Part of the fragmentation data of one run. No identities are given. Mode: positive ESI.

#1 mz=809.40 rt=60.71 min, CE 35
777.18 (999)
790.82 (893)
633.51 (498)
497.27 (399)
791.51 (397)
792.32 (363)
647.47 (308)
471.02 (279)
762.78 (220)
747.41 (219)
536.11 (197)
693.39 (193)
715.44 (189)
711.28 (182)
409.35 (166)
613.53 (150)
245.28 (144)
451.57 (132)

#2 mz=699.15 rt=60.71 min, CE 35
347.08 (999)
353.03 (141)
259.99 (94)
331.02 (59)
313.99 (47)

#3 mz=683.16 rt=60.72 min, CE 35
361.08 (999)
362.10 (695)
323.02 (88)
346.07 (51)
324.03 (47)

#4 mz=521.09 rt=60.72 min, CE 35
345.03 (999)

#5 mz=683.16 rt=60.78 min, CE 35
361.13 (999)
323.03 (74)

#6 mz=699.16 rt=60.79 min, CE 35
347.07 (999)
353.00 (117)
260.05 (98)
331.03 (54)
332.12 (42)
314.03 (41)

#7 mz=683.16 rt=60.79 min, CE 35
361.10 (999)
362.09 (599)
323.00 (75)

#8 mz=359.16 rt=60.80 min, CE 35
327.02 (999)
341.03 (320)
344.07 (117)
149.93 (74)
203.98 (64)

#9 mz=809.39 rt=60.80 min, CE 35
791.22 (999)
777.04 (541)
497.47 (259)
696.37 (258)
647.97 (207)
772.53 (186)
686.05 (155)
776.34 (135)
473.05 (135)
744.02 (132)
783.99 (128)
609.97 (123)
714.95 (120)
403.20 (115)
411.18 (112)
721.13 (109)
455.07 (107)
642.74 (99)

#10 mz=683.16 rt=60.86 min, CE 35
361.10 (999)
362.12 (259)
323.01 (74)

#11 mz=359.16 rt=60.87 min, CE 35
327.03 (999)
341.05 (329)
344.11 (89)
149.95 (85)
204.01 (55)

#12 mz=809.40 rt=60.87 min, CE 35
777.35 (999)
791.29 (877)
689.33 (302)
719.68 (296)
772.09 (280)
734.41 (279)
735.50 (270)
391.11 (261)
647.36 (222)
557.55 (219)
646.48 (213)
540.31 (209)
662.23 (206)
785.55 (195)
631.42 (161)
633.46 (161)
613.51 (149)
744.61 (134)

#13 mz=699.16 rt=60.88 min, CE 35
347.07 (999)
348.16 (204)
352.98 (104)
260.05 (83)
331.05 (60)
314.00 (50)
332.15 (49)

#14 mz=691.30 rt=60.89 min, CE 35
659.18 (999)
552.20 (546)
568.23 (192)
534.26 (189)
641.27 (154)
627.25 (127)
673.20 (76)
535.25 (51)

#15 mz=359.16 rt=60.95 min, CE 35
327.01 (999)
341.08 (349)
344.03 (131)
149.94 (88)
204.05 (53)

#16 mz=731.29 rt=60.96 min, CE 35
699.37 (999)
698.76 (339)
608.10 (224)
609.20 (145)
576.15 (87)
655.34 (59)
610.29 (52)
681.18 (52)
613.12 (45)
595.14 (41)

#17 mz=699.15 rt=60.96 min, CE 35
347.06 (999)
348.08 (316)
353.01 (67)
331.02 (66)
260.02 (58)
332.05 (47)

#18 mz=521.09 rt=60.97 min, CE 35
345.06 (999)

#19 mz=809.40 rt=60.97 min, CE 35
527.27 (999)
545.18 (833)
778.48 (694)
792.24 (642)
439.36 (324)
526.64 (207)
616.27 (165)
766.55 (163)
352.03 (158)
794.17 (129)
608.39 (125)
638.50 (122)
774.84 (121)
438.72 (114)
617.45 (107)
775.66 (106)
668.39 (102)
403.21 (97)

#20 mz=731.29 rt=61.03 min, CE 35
699.14 (999)
608.14 (181)
609.22 (125)
576.19 (65)
655.13 (51)

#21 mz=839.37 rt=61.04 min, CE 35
807.18 (999)
645.16 (908)
403.67 (763)
795.22 (697)
633.31 (559)
526.85 (555)
677.48 (550)
676.67 (520)
613.99 (460)
821.37 (447)
781.10 (423)
803.47 (423)
467.28 (415)
802.83 (364)
786.94 (351)
758.61 (341)
641.02 (320)
492.89 (283)

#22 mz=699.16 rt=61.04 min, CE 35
347.07 (999)
348.03 (347)
332.04 (77)
314.08 (61)
331.00 (52)
352.97 (47)

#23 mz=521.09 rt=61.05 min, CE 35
345.07 (999)

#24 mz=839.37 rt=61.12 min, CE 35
807.19 (999)
820.46 (496)
821.11 (418)
802.95 (296)
676.49 (294)
789.29 (242)
339.22 (183)
357.46 (183)
785.18 (167)
761.50 (155)
409.63 (144)
682.22 (130)
589.46 (118)
677.48 (117)
532.45 (115)
719.02 (89)
271.35 (75)
351.36 (62)

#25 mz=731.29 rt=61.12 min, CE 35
699.10 (999)
609.24 (197)
608.14 (169)
576.18 (74)
610.22 (61)
655.44 (49)

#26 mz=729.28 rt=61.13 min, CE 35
608.21 (999)
697.31 (202)
685.28 (44)
696.58 (42)

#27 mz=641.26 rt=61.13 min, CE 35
611.14 (999)
522.20 (254)
625.26 (240)
593.31 (111)
520.22 (85)

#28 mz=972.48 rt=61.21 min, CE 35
439.14 (999)
393.30 (176)
939.61 (151)
810.41 (112)
674.23 (107)
699.54 (51)
403.68 (50)
343.18 (42)

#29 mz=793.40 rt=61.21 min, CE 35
775.43 (999)
439.33 (883)
411.27 (770)
747.27 (675)
457.14 (424)
699.24 (406)
761.29 (391)
617.39 (376)
671.39 (372)
757.07 (369)
760.41 (321)
751.37 (301)
716.87 (294)
491.16 (293)
702.99 (269)
688.14 (244)
587.27 (223)
402.05 (217)

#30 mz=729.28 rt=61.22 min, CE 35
608.18 (999)
697.16 (108)
685.23 (42)

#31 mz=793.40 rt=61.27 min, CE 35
439.23 (999)
775.24 (643)
717.18 (411)
761.40 (345)
774.43 (316)
746.75 (313)
747.43 (313)
457.16 (253)
760.05 (210)
748.97 (192)
699.02 (147)
411.56 (146)
698.10 (109)
779.06 (109)
691.18 (107)
653.35 (100)
661.33 (99)
670.47 (93)

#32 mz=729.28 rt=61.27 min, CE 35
608.18 (999)
697.11 (81)
685.31 (45)

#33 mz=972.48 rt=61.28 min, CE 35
439.26 (999)
809.79 (82)
393.47 (49)
439.92 (47)
648.31 (41)

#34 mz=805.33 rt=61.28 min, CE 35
625.17 (999)
643.16 (317)
787.36 (255)
773.35 (246)
593.34 (173)
490.15 (169)
754.91 (144)
458.27 (103)
777.48 (64)
357.12 (61)

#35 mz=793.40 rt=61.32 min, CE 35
439.37 (999)
761.18 (515)
774.83 (410)
747.05 (333)
717.13 (237)
671.35 (223)
760.30 (219)
775.46 (215)
411.33 (211)
673.06 (191)
469.37 (171)
610.27 (166)
457.31 (155)
747.86 (151)
393.26 (143)
646.19 (141)
743.25 (103)
642.35 (95)

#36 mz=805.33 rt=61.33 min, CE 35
625.15 (999)
490.29 (440)
773.40 (416)
643.43 (265)
786.63 (221)
787.38 (167)
728.92 (153)
458.29 (130)
364.70 (94)
567.27 (82)
711.14 (78)
640.06 (71)
761.22 (68)
593.25 (62)
559.92 (59)
743.64 (52)
611.57 (45)
585.60 (41)

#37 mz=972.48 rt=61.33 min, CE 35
439.31 (999)
810.23 (164)
393.41 (97)
939.41 (93)
343.23 (76)
457.30 (43)

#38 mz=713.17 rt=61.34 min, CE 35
361.05 (999)
353.07 (95)

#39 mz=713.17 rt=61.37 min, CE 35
361.05 (999)
353.07 (95)

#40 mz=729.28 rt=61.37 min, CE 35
608.23 (999)
609.20 (144)
685.26 (60)
697.12 (60)

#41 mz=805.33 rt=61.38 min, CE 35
625.21 (999)
458.22 (173)
773.21 (161)
593.12 (137)
490.08 (126)
787.47 (100)
587.49 (100)
457.49 (80)
745.06 (79)
676.21 (75)
399.56 (65)
729.50 (54)
643.10 (49)
599.67 (47)
613.19 (46)
472.67 (41)
331.15 (41)

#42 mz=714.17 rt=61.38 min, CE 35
361.06 (999)
353.04 (99)

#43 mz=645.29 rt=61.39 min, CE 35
613.15 (999)
522.20 (144)
490.19 (55)
595.22 (41)

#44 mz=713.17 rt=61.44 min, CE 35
361.09 (999)
353.11 (90)

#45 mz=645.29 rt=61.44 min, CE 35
613.17 (999)
522.18 (137)
490.26 (48)

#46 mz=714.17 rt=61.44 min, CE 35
361.06 (999)
353.04 (94)

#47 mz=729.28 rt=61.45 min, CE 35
608.19 (999)
609.22 (240)
685.30 (73)
697.12 (60)

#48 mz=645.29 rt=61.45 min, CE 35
614.22 (999)
613.41 (200)
523.17 (120)
491.24 (43)

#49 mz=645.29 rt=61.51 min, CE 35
613.23 (999)
522.19 (163)
490.24 (51)
595.20 (41)

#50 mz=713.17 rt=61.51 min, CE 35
361.05 (999)
353.05 (98)
362.06 (61)

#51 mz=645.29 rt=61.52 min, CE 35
614.19 (999)
613.22 (434)
523.19 (117)
522.20 (64)

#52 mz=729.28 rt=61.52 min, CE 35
608.22 (999)
609.18 (100)
685.28 (66)
697.14 (62)

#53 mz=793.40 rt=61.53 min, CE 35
762.30 (999)
434.38 (964)
776.05 (771)
673.17 (413)
776.80 (284)
732.29 (275)
470.28 (274)
440.21 (256)
307.46 (243)
647.44 (229)
632.04 (229)
524.52 (210)
432.21 (209)
753.49 (203)
451.84 (185)
644.96 (183)
346.99 (182)
288.99 (179)

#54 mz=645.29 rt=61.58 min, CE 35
614.22 (999)
613.31 (363)
523.18 (110)
522.21 (47)
491.24 (41)

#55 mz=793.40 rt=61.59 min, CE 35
452.26 (999)
470.20 (918)
416.36 (665)
451.42 (556)
434.17 (462)
776.42 (461)
350.19 (375)
631.72 (363)
392.16 (349)
595.90 (349)
341.11 (343)
308.15 (307)
342.23 (302)
378.27 (274)
415.29 (258)
335.17 (247)
433.40 (239)
712.69 (238)

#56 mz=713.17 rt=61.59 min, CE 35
361.05 (999)
363.16 (933)
362.11 (927)
353.11 (91)
355.05 (78)
354.08 (56)
331.15 (54)
347.12 (53)
259.98 (52)
261.01 (51)
332.17 (41)

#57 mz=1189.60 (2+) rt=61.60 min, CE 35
969.10 (999)
973.81 (923)
1067.30 (785)
1157.36 (617)
944.18 (342)

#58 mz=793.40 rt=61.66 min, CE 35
451.27 (999)
415.19 (741)
433.22 (698)
630.23 (659)
469.28 (593)
307.14 (437)
341.25 (321)
349.23 (277)
598.20 (268)
646.19 (262)
631.25 (245)
613.18 (233)
391.30 (229)
323.23 (227)
760.16 (209)
629.42 (184)
359.25 (181)
775.23 (174)

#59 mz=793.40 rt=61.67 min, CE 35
452.25 (999)
451.23 (831)
434.30 (564)
470.18 (524)
433.20 (368)
349.33 (361)
614.30 (337)
415.34 (329)
350.28 (314)
392.27 (299)
416.47 (269)
631.14 (267)
378.10 (222)
342.31 (204)
469.15 (200)
234.16 (191)
359.36 (162)
776.36 (161)

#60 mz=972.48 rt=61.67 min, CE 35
439.30 (999)
393.50 (81)
954.55 (78)
810.16 (75)

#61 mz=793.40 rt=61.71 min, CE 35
451.16 (999)
433.34 (662)
415.27 (578)
469.29 (513)
630.15 (449)
307.21 (372)
349.36 (308)
341.21 (261)
391.12 (218)
631.18 (208)
323.16 (206)
359.13 (203)
646.29 (180)
377.20 (170)
325.15 (149)
613.35 (133)
233.16 (131)
598.17 (124)

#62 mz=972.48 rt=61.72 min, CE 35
439.38 (999)
393.54 (132)
746.97 (69)
810.27 (48)
954.18 (46)

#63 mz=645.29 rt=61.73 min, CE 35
615.24 (999)
614.45 (134)
524.16 (63)

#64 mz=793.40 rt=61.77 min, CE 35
451.18 (999)
433.33 (892)
415.26 (790)
469.29 (742)
630.21 (573)
307.27 (510)
349.33 (378)
341.23 (370)
359.21 (351)
391.22 (313)
323.27 (278)
631.21 (274)
646.12 (227)
377.19 (222)
598.42 (220)
775.17 (218)
645.03 (210)
774.04 (198)

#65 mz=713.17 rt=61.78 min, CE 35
361.07 (999)
353.07 (95)
331.04 (44)

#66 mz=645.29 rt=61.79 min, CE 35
615.24 (999)
614.64 (217)
524.19 (71)

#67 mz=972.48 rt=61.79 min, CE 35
439.23 (999)
791.88 (72)
637.96 (54)
953.70 (45)
775.16 (43)
961.46 (42)

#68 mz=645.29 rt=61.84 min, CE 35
615.11 (999)
524.12 (51)

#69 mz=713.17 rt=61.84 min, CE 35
361.10 (999)
353.10 (88)
331.11 (47)

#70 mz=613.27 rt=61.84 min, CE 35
448.23 (999)
595.24 (499)
460.24 (497)
476.29 (448)
477.13 (407)
449.21 (319)
490.21 (273)
478.27 (84)
450.26 (81)
567.23 (69)
430.24 (68)
311.12 (52)
585.18 (47)

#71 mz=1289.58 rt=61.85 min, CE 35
1132.47 (999)
845.21 (974)
893.23 (428)
1190.13 (428)
573.15 (416)
1044.09 (399)
965.47 (338)
821.17 (284)
1126.13 (277)
1101.52 (248)

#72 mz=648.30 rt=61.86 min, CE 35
616.10 (999)
614.22 (47)
525.18 (41)

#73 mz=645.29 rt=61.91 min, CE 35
613.18 (999)
522.20 (71)
490.25 (48)

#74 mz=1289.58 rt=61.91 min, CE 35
1133.41 (999)
644.28 (753)
1257.49 (628)
1079.37 (523)
626.20 (503)
847.48 (503)
796.58 (500)
946.07 (295)
1244.60 (231)
835.36 (127)

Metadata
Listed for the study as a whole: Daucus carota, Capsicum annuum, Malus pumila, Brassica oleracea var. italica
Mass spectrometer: LTQ-FT (Thermo Fisher Scientific)
Run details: isolate: KDRI2022_SE62_KP013; organism: Spinacia oleracea; tissue: shoot
Project: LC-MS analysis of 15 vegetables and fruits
